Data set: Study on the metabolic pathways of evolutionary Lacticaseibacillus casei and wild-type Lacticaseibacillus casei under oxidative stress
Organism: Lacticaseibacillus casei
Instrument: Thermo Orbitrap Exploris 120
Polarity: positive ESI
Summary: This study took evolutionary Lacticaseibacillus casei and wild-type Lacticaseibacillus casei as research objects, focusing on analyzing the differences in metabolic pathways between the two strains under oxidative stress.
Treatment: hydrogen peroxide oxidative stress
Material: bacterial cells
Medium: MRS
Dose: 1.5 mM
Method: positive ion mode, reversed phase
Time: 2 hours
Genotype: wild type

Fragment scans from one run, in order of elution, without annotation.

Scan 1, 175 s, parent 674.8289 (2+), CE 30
155.0814	69
224.1029	26
226.1184	38
242.1139	23
299.1350	23
430.2293	30
509.2688	22
511.2905	24
517.7647	22
527.2833	59
584.3031	28
752.3951	33
768.3881	58
769.3972	23
809.4145	45
825.4105	100
826.4155	37
1050.5231	34
1051.5233	22
1107.5454	24
1194.5746	28
1195.5897	22

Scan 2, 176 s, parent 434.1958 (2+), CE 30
102.0550	19
124.0392	10
127.0866	10
129.1022	7
141.0659	39
143.0817	7
155.0813	17
159.0764	55
171.0765	25
187.0713	25
226.1187	8
244.1287	27
268.1291	23
301.1517	11
381.1755	7
414.1985	19
438.1982	100
439.2016	18
511.2513	39
512.2545	8
606.2762	6
624.2610	12

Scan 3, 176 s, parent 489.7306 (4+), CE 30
171.0760	23
206.6188	27
214.1295	28
329.1933	69
380.1950	32
412.2312	84
426.2100	94
476.2290	60
483.2329	19
582.3424	22
585.2675	43
598.2587	28
599.2650	100
599.7642	38
600.2715	28
670.3015	55
670.8043	35
675.7922	20
684.2992	87
684.8020	72
685.2965	23
726.8473	35

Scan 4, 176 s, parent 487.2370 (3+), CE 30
171.0765	48
189.0870	14
195.0880	14
204.0976	17
242.1133	39
245.1133	19
249.1453	18
288.1553	18
317.1457	100
329.1947	15
400.2314	21
495.1936	39
497.2824	33
554.3051	89
555.3062	22
566.2304	41
567.2287	14
653.3730	31
736.2999	22
781.4327	18
807.3387	21
894.4792	29

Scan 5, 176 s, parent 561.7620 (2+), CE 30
127.0864	9
129.1021	9
155.0814	7
171.0766	15
260.1239	35
268.1295	8
298.6431	13
329.1565	23
357.1768	45
358.1805	7
383.6767	13
432.2049	12
495.2695	10
499.2248	14
596.2779	11
624.2974	16
651.3184	8
694.3651	8
738.3555	21
762.3935	11
766.3489	100
767.3495	28

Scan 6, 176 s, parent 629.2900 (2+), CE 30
143.1179	21
155.0817	30
169.1334	31
171.1126	13
197.1282	33
226.1548	14
254.1500	37
266.1125	16
272.1604	100
329.1826	48
337.1872	45
358.1339	16
365.1813	16
369.1802	10
416.2154	10
422.1990	16
439.2311	11
536.2440	14
554.2571	10
586.2832	31
629.2951	12
843.3844	37

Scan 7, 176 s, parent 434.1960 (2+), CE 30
102.0548	18
124.0395	8
127.0866	12
141.0658	38
143.0814	8
147.0769	6
155.0813	17
159.0765	55
169.0968	8
171.0765	27
187.0714	27
226.1185	7
244.1293	25
268.1291	23
301.1507	8
381.1763	7
414.1980	20
438.1985	100
439.2011	21
511.2522	38
512.2536	12
624.2640	10

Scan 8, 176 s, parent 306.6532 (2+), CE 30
70.0651	64
72.0808	30
86.0600	87
86.0964	76
127.0865	14
129.1022	93
143.0814	13
143.1178	100
155.0813	11
159.0915	31
171.0764	39
175.1187	11
189.0868	26
221.6238	69
222.1254	13
272.1716	20
286.1399	29
289.1185	16
329.1929	38
425.2129	14
442.2406	77
443.2433	13

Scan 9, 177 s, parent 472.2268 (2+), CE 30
101.0710	59
127.0866	33
129.0660	49
129.1023	69
145.0607	21
145.0972	14
155.0815	50
173.0557	43
186.1238	24
187.1078	40
199.0711	13
226.1188	14
244.0933	24
244.1294	53
283.1764	42
286.6557	30
398.2028	26
475.2509	15
554.2966	18
572.3040	100
573.3065	21
769.3843	15

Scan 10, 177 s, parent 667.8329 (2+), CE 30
155.0816	64
224.1029	30
226.1190	21
242.1142	22
281.1241	22
414.2345	26
511.2881	54
512.2915	25
518.2637	40
568.3095	34
569.3103	18
752.3935	65
753.3962	54
809.4150	84
810.4182	100
811.4223	30
938.4666	29
1035.5267	48
1036.5317	24
1092.5526	35
1179.5770	44
1180.5829	28

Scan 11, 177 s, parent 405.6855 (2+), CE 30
86.0599	30
86.0964	16
102.0549	28
124.0393	16
127.0866	18
129.1022	9
141.0659	68
155.0813	21
159.0764	100
171.0764	48
187.0721	44
187.1074	74
244.1294	18
268.1294	31
341.1446	11
357.1791	33
381.1780	9
438.1982	97
439.2005	19
454.2310	78
455.2328	13
624.2945	10

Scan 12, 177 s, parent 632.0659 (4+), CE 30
268.1288	28
450.9096	15
451.2449	18
539.9491	27
540.2825	35
627.3330	49
627.8348	34
675.8599	92
676.3613	68
676.8626	22
704.3701	35
704.8721	20
730.3823	27
752.3168	34
760.8947	100
761.3948	85
761.8957	31
809.4292	23
809.9246	17
908.4104	31
1253.6577	32
1254.6595	19

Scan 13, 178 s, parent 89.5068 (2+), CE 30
42.0339	11
44.0495	32
47.0686	1
57.4857	2
66.4912	2
68.9934	6
72.0443	2
72.0807	2
77.5002	2
77.9988	100
78.4997	5
82.9964	5
86.5057	3
87.0040	84
87.5052	6
89.5067	13
96.0095	2
98.0144	1
98.5120	9
113.9636	37
122.9643	2
131.9737	9

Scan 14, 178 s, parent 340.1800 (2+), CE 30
84.0443	19
86.0964	51
101.0708	10
110.0712	100
115.0865	18
130.0498	27
147.0763	73
155.0927	24
186.0873	11
227.1023	49
244.1290	91
249.0977	20
266.1245	81
288.1089	13
299.1713	11
305.1355	41
323.1462	89
324.1492	11
408.2353	68
409.2375	13
436.2300	100
437.2322	21

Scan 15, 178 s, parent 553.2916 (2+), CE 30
127.0866	15
129.1023	71
155.0819	11
157.0969	22
168.0765	12
186.0875	14
334.1798	16
382.7062	62
383.2077	23
466.2414	21
497.2839	14
667.3530	69
668.3555	19
724.3704	10
764.4049	72
765.4073	22
804.3983	10
821.4272	100
822.4295	38
878.4441	17
932.4603	18
949.4814	10

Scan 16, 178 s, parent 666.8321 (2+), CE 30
155.0812	51
224.1028	20
242.1136	20
281.1254	15
299.1346	18
414.2335	25
511.2876	46
517.7675	16
518.2611	37
568.3085	28
752.3940	63
753.4016	23
809.4140	100
810.4147	41
920.4602	17
938.4574	14
1034.5239	20
1035.5121	27
1092.5471	18
1178.5773	24
1179.5680	24
1180.5769	14

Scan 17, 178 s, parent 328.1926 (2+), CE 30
70.0651	13
72.0808	6
84.0808	7
86.0601	7
86.0964	100
87.0997	5
101.0709	8
129.0657	10
129.1023	10
143.1183	5
147.1124	4
155.0809	4
171.0765	9
207.6210	6
226.1549	8
244.1655	33
301.1870	18
414.2347	71
415.2374	13
527.3202	5
584.3392	18
585.3428	5

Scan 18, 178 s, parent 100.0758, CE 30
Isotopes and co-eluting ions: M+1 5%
100.0392	1
100.0756	100

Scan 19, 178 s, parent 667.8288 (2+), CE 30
155.0816	73
224.1030	34
242.1143	26
281.1242	23
299.1340	21
414.2390	24
511.2889	56
518.2607	50
568.3107	38
752.3948	74
753.3918	40
809.4152	100
810.4164	80
811.4207	23
920.4358	19
938.4611	38
1035.5151	57
1036.5188	27
1092.5374	35
1093.5398	20
1179.5717	53
1180.5667	33

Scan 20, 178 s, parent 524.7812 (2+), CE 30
110.0713	14
117.1023	32
127.0866	18
155.0816	12
211.1079	14
228.1342	16
243.1085	6
334.1795	9
341.2188	14
382.7061	31
383.2086	7
466.2425	7
497.2826	8
554.3053	15
667.3530	50
668.3557	14
764.4061	21
765.4127	7
804.4052	8
821.4263	100
822.4294	34
932.4554	8

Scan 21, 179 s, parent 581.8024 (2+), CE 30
127.0867	13
129.1023	82
157.0971	25
168.0771	11
186.0871	11
285.1563	10
329.1935	13
362.6908	22
411.2169	74
411.7179	25
494.7508	16
495.2529	11
554.3046	18
611.3271	23
724.3734	78
725.3765	19
821.4268	71
822.4283	23
878.4479	100
879.4497	36
989.4814	16
1006.5009	10

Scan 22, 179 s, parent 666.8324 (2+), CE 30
155.0814	58
224.1026	26
226.1191	19
242.1135	20
299.1353	17
414.2360	24
511.2865	58
517.7668	20
518.2662	28
568.3083	41
752.3935	79
753.3946	26
809.4147	100
810.4167	39
920.4507	26
921.4630	17
938.4594	19
1034.5265	21
1035.5120	48
1092.5417	27
1178.5756	19
1179.5708	41

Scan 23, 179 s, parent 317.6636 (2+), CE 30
70.0651	35
86.0600	20
86.0964	67
120.0807	100
128.0705	16
129.1021	8
132.1019	21
141.0658	27
145.0971	12
155.0813	9
159.0763	59
163.1076	7
171.0762	26
177.1022	97
178.1053	11
187.0712	26
189.1235	12
201.1238	10
242.1498	21
243.1316	10
260.1605	26
430.2300	24

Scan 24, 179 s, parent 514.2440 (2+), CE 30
127.0866	29
129.1022	9
155.0814	45
171.0764	8
187.1076	100
203.1021	6
226.1177	7
244.1293	29
357.1664	5
458.1988	5
616.2682	20
617.2697	6
712.3480	15
713.3446	6
756.3638	29
757.3618	7
769.3957	11
784.3582	20
785.3629	8
813.3923	9
841.3813	43
842.3795	13

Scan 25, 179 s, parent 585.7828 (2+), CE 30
143.0814	10
155.0815	9
159.1128	45
171.0763	18
187.1077	11
244.1292	9
375.6984	22
407.6976	53
408.1971	18
436.2086	13
460.7325	21
461.2356	9
492.7321	100
493.2336	38
513.2780	14
570.2990	41
571.3024	9
717.3323	9
807.4141	11
871.4105	9
920.4578	27
984.4564	14

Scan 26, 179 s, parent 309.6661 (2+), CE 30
70.0651	20
72.0808	5
84.0808	15
86.0600	15
86.0964	17
120.0807	100
121.0841	7
129.1022	18
143.0818	4
147.1126	10
155.0815	5
171.0765	12
177.1021	96
178.1054	8
205.0969	5
207.6208	22
226.1548	11
244.1653	39
286.1391	5
301.1868	24
414.2344	44
415.2367	8

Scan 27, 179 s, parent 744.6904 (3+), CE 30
155.0814	28
159.0765	65
163.1078	25
187.0715	87
517.2564	28
526.2569	51
526.7584	25
687.3315	40
784.3844	79
785.3874	33
837.4209	30
841.4047	28
944.4629	37
944.9658	47
954.4526	100
955.4558	49
972.9752	26
973.4722	31
1025.4653	24
1051.5057	31
1108.5287	26
1181.5535	42

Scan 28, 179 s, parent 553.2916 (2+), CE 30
127.0866	20
129.1023	86
155.0811	14
157.0971	27
168.0766	14
334.1811	15
382.7062	44
383.2072	59
383.7089	15
466.7419	21
497.2827	14
555.3076	14
667.3521	64
668.3549	62
764.4059	41
765.4077	68
766.4097	18
821.4273	41
822.4290	100
823.4323	27
933.4591	17
950.4838	18

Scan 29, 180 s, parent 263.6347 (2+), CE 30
70.0652	25
84.0444	100
86.0964	70
90.0550	16
96.0443	22
110.0712	82
124.0395	11
129.1021	9
130.0498	51
143.1180	12
157.1335	34
196.5999	39
209.1033	11
227.1136	65
232.1186	18
244.1655	29
251.1502	15
255.1208	12
290.1604	10
308.1714	10
340.1972	18
341.2190	17

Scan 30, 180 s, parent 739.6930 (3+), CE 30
155.0816	28
159.0765	47
187.0714	56
518.2589	58
518.7595	34
671.3347	39
768.3887	66
769.3936	25
825.4104	29
837.4193	28
852.4202	18
936.4662	52
936.9674	42
937.4655	24
938.4578	100
939.4597	48
964.9792	30
965.4765	35
1025.4635	21
1035.5062	21
1092.5386	22
1181.5532	36

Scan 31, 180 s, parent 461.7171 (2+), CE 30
127.0867	31
129.1021	16
145.0614	15
155.0815	39
169.0972	19
171.0765	27
242.1136	17
244.1292	55
268.1290	40
301.1502	12
339.1652	15
355.1604	12
412.1813	15
414.1975	34
438.1991	16
511.2502	59
535.2512	100
536.2542	23
568.2682	12
661.2938	26
679.3039	64
680.3087	13

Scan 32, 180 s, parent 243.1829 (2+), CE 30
57.0699	10
62.0601	9
67.0542	3
70.0652	2
81.0699	5
85.0648	14
86.0965	3
102.0913	36
123.1168	19
162.0762	3
164.6096	8
173.1228	13
193.1384	100
193.6400	19
202.1073	23
203.1106	2
215.1514	8
243.1829	23
302.1964	14
324.2168	7
345.2384	31
346.2415	5

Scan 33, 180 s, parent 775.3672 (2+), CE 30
155.0815	39
186.1237	9
187.1078	100
226.1178	9
244.1293	44
396.1882	9
412.2198	20
469.2447	8
493.2421	14
582.2894	21
679.3389	38
680.3402	8
686.3107	9
736.3651	21
775.3781	8
814.3633	15
871.3879	14
1138.5078	14
1139.5067	8
1306.6031	14
1363.6260	15
1364.6368	10

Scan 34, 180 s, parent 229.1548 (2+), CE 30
69.0699	2
70.0651	12
72.0809	2
84.0809	2
86.0964	72
116.0705	100
129.1021	3
156.0768	1
229.1546	13

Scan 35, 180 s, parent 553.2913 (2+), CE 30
127.0865	13
129.1023	80
157.0967	29
168.0768	14
186.0870	15
203.1028	12
285.1558	11
329.1927	10
334.1797	18
382.7061	71
383.2079	29
466.2386	22
466.7409	11
497.2846	17
667.3524	78
668.3558	26
764.4046	78
765.4069	33
821.4263	100
822.4284	45
932.4634	18
949.4768	12

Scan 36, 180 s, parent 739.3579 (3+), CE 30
155.0814	25
159.0764	45
187.0714	57
384.6985	19
518.2595	65
518.7591	26
671.3339	31
739.3616	26
768.3875	55
825.4105	32
837.4238	20
852.4191	20
936.4677	51
936.9666	46
938.4571	100
939.4614	39
964.9790	36
965.4751	34
1025.4668	19
1035.5151	23
1092.5269	19
1181.5609	33

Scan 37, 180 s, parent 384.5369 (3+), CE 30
155.0946	9
183.1492	18
199.1077	12
217.1185	22
235.1190	10
236.6243	24
249.0978	6
259.1349	17
266.1247	30
296.1604	18
300.6543	13
314.1707	8
314.6511	100
315.1526	32
363.1773	40
363.6791	11
405.7223	17
406.2239	8
419.7187	12
500.2386	18
628.2945	19
629.2933	7

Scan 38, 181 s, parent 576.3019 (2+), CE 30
155.0933	8
183.1496	6
195.1116	6
217.1183	56
235.1189	21
249.0984	7
266.1248	25
314.1710	100
314.6512	40
315.1557	6
315.1718	7
363.1774	40
405.7213	11
406.2235	6
419.7198	13
500.2367	8
545.3199	8
573.3127	16
628.2953	20
810.4396	7
838.4336	13
839.4362	5

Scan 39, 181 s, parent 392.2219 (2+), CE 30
84.0807	4
86.0601	5
86.0964	26
101.0709	85
115.0866	7
127.0868	4
129.0659	58
129.1019	6
143.0815	4
155.0815	11
171.0765	6
226.1552	8
244.1655	25
301.1871	11
396.2258	4
414.2347	100
415.2372	18
527.3179	6
584.3401	34
585.3439	8
655.3774	33
656.3806	11

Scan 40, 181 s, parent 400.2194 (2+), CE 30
84.0808	14
86.0600	9
86.0964	39
101.0709	91
127.0865	10
129.0658	66
129.1023	19
143.0815	7
155.0815	26
170.0921	11
171.0764	13
173.0920	11
242.1502	24
260.1605	26
317.1814	11
412.2193	21
430.2296	100
431.2318	19
509.2697	7
600.3342	24
671.3715	26
672.3755	10

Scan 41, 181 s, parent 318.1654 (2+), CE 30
70.0652	24
86.0600	41
86.0964	9
120.0808	100
121.0842	9
127.0867	7
128.0705	17
143.0815	14
145.0971	11
155.0814	9
163.1078	9
171.0763	39
177.1022	96
178.1054	12
201.1235	13
205.0818	6
242.1499	23
260.1605	29
299.1704	5
412.2194	5
430.2294	25
431.2314	5

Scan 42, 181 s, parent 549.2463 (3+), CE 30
171.0763	52
173.0557	94
329.1929	38
348.1947	31
380.1939	75
412.2311	41
476.2293	35
582.3316	39
604.3140	51
604.8143	31
636.3114	44
647.8281	100
648.3300	73
679.8261	51
680.3315	40
695.3804	61
705.3443	86
705.8459	60
733.8509	28
737.3411	40
759.3817	47
765.8520	42

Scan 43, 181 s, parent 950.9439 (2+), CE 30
268.1291	8
357.1768	11
624.2989	8
736.3257	8
794.3684	9
823.3815	18
823.8823	12
871.9091	100
872.4072	73
872.8923	8
1007.4901	27
1008.4941	7
1122.5181	17
1123.5221	6
1307.5985	14
1308.5979	7
1475.6881	16
1476.6865	9
1532.7096	12
1533.7094	7
1645.7605	39
1646.7478	25

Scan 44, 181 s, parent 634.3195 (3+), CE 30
155.0815	9
171.0764	23
237.1229	16
242.1495	14
260.1241	41
260.1606	21
268.1302	12
357.1771	23
412.2202	14
430.2296	100
431.2333	13
560.2644	11
634.3206	55
693.8228	53
694.3254	40
694.8252	14
764.4087	15
821.4262	19
949.4812	13
950.4758	11
1289.5895	12
1290.5934	9

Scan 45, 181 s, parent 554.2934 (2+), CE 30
127.0868	22
129.1023	100
155.0816	18
157.0972	31
186.0872	11
334.1810	22
382.7063	62
383.2077	48
383.7091	16
466.7433	17
497.2824	19
667.3525	80
668.3547	58
669.3540	13
764.4051	49
765.4077	61
766.4127	14
821.4263	42
822.4295	79
823.4317	23
933.4656	15
950.4844	23

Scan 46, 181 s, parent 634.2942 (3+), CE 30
155.0813	7
171.0767	17
207.1136	8
237.1232	12
242.1485	11
260.1243	32
260.1607	21
268.1282	12
357.1772	22
412.2197	14
430.2297	100
679.8253	11
680.3217	9
693.8238	55
694.3244	33
694.8237	10
764.3990	9
821.4255	18
949.4818	10
950.4807	7
1289.5867	11
1290.5900	7

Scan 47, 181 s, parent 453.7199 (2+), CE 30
110.0714	14
118.0862	17
127.0866	33
129.1022	19
155.0816	37
169.0972	19
171.0764	22
226.1192	22
244.1288	51
268.1289	38
339.1666	22
396.1877	21
414.1981	41
438.1994	17
493.2408	16
511.2511	59
535.2509	100
536.2518	19
592.2769	13
645.3026	18
663.3095	71
664.3120	20

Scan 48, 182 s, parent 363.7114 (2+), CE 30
86.0601	44
86.0964	51
115.0866	75
129.1024	8
143.0816	47
143.1180	15
171.0764	63
200.1029	7
226.1544	10
244.1656	27
301.1870	11
414.2350	100
415.2377	18
425.2159	11
442.2409	51
443.2447	11
555.3157	12
584.3404	29
585.3415	8
612.3450	16
655.3772	15
656.3804	6

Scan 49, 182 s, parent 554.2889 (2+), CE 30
127.0868	27
129.1023	100
155.0813	22
157.0972	36
334.1805	21
334.6803	12
382.7060	60
383.2078	40
383.7104	12
466.7373	12
497.2850	14
667.3517	91
668.3556	48
669.3549	9
764.4068	51
765.4065	41
821.4265	46
822.4288	51
823.4337	15
933.4641	11
950.4702	22
951.4777	10

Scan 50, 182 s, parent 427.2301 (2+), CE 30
101.0709	25
129.0659	10
143.0815	13
171.0764	69
172.0799	4
175.1186	3
188.1030	4
221.6241	7
255.1451	4
256.1659	7
284.1604	14
329.1942	6
363.2006	19
363.7014	7
425.2140	16
442.2406	100
443.2439	16
555.3250	12
612.3463	32
613.3488	8
725.3950	25
726.3965	8

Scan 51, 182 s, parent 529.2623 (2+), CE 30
127.0866	11
129.1021	2
141.0659	2
155.0815	27
157.0971	2
159.0765	6
185.0922	2
187.0738	19
187.1076	100
188.1114	2
226.1185	3
227.1023	2
244.0947	5
244.1289	59
245.1325	2
258.1441	2
268.1290	3
286.1400	5
315.1662	3
343.1581	4
343.1984	8
511.2502	3

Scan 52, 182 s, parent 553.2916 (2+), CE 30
127.0868	23
129.1023	90
155.0819	17
157.0974	28
168.0769	8
203.1030	11
329.1930	11
334.1801	20
382.7062	76
383.2066	27
466.2342	11
497.2841	16
667.3530	100
668.3540	27
764.4058	63
765.4088	22
821.4266	76
822.4290	39
823.4316	7
932.4591	13
933.4568	7
950.4737	14

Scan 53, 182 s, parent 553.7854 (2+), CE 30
127.0865	23
129.1022	80
136.0755	7
142.0500	7
155.0814	17
157.0972	29
203.1024	13
204.1060	8
329.1935	10
334.1799	21
382.7061	69
383.2070	24
497.2835	16
667.3522	100
668.3547	29
747.3834	8
764.4048	66
765.4088	22
821.4263	66
822.4285	24
932.4613	10
950.4724	19

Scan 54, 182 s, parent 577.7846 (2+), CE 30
127.0867	8
155.0813	15
159.1128	37
375.6984	18
404.2092	8
407.6974	44
408.1990	13
436.2071	17
452.7354	17
484.7346	100
485.2358	37
513.2777	11
570.2990	34
653.3369	8
717.3357	9
750.3898	10
807.4103	19
814.3846	8
871.4097	18
904.4636	21
905.4641	9
968.4642	12

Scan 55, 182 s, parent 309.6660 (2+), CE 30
70.0652	19
84.0808	13
86.0600	16
120.0808	100
121.0844	34
127.0865	6
129.1022	13
147.1124	9
155.0814	6
171.0766	12
177.1022	88
178.1056	45
207.1123	8
207.6212	12
208.1224	16
226.1549	9
244.1654	30
245.1683	20
301.1872	21
302.1901	15
414.2348	24
415.2379	32

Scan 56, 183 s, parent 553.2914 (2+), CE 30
127.0866	30
129.1022	90
136.0755	8
155.0816	17
157.0970	30
187.0708	8
203.1026	17
204.1057	9
329.1931	12
334.1795	23
382.7058	65
383.2077	20
497.2832	14
667.3524	100
668.3535	25
764.4043	59
765.4038	20
821.4258	70
822.4278	27
932.4615	14
950.4714	17
951.4658	8

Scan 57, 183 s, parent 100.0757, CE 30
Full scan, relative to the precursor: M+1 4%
100.0394	1
100.0756	100

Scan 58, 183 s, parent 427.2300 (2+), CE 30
101.0709	30
129.0657	14
143.0816	15
147.0764	16
157.1332	7
171.0763	79
172.0800	20
244.1291	100
284.1607	15
285.1633	8
363.7022	24
425.2136	11
442.2406	73
443.2437	77
444.2462	14
555.3231	6
556.3296	10
612.3452	14
613.3490	34
725.3911	6
726.3965	30
727.3962	8

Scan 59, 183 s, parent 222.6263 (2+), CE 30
60.0444	5
70.0651	100
71.0684	3
72.0808	19
84.0444	56
84.0807	5
86.0964	14
102.0549	4
115.0866	17
120.0808	17
126.5891	5
129.1022	9
130.0498	67
131.0542	3
135.5943	19
136.0966	3
144.0806	15
173.1284	31
176.1068	10
199.1079	3
201.1231	9
227.1023	12

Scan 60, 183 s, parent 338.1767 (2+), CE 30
72.0808	10
84.0445	6
84.0808	9
86.0599	19
86.0964	20
120.0807	100
121.0842	7
129.1021	25
155.0814	8
171.0764	13
177.1021	66
204.1343	6
207.6217	6
226.1548	23
236.1314	25
244.1651	10
283.1763	6
301.1870	21
338.1808	7
358.2090	13
414.2347	16
471.2560	21

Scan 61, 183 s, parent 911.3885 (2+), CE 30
165.1022	17
171.0764	22
266.1135	19
300.1190	76
333.1559	37
379.1611	34
397.1718	58
408.1877	40
436.1825	56
479.7239	13
565.2239	17
629.2795	13
630.3037	13
717.3363	13
894.4424	82
895.4438	24
958.4406	85
959.4418	26
1193.5547	100
1194.5543	38
1257.5546	71
1258.5547	33

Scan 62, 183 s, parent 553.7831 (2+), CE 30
127.0866	56
129.1022	79
155.0815	93
157.0968	20
169.0966	17
203.1031	27
226.1183	38
244.1293	86
254.1487	17
301.1505	100
334.1801	16
382.7063	66
383.2071	24
479.2609	19
497.2791	21
667.3513	90
668.3569	31
764.4039	56
765.4079	19
821.4260	51
822.4281	20
950.4766	18

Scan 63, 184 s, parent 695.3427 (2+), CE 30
155.0815	19
187.1078	88
197.1036	31
214.1299	23
268.1287	20
357.1770	36
454.2296	95
455.2327	19
513.2416	29
517.2579	18
612.3093	21
669.3312	38
721.3521	32
778.3688	18
908.4595	40
936.4540	100
937.4565	36
1033.5088	20
1175.5793	20
1176.5840	16
1203.5765	37
1204.5759	27
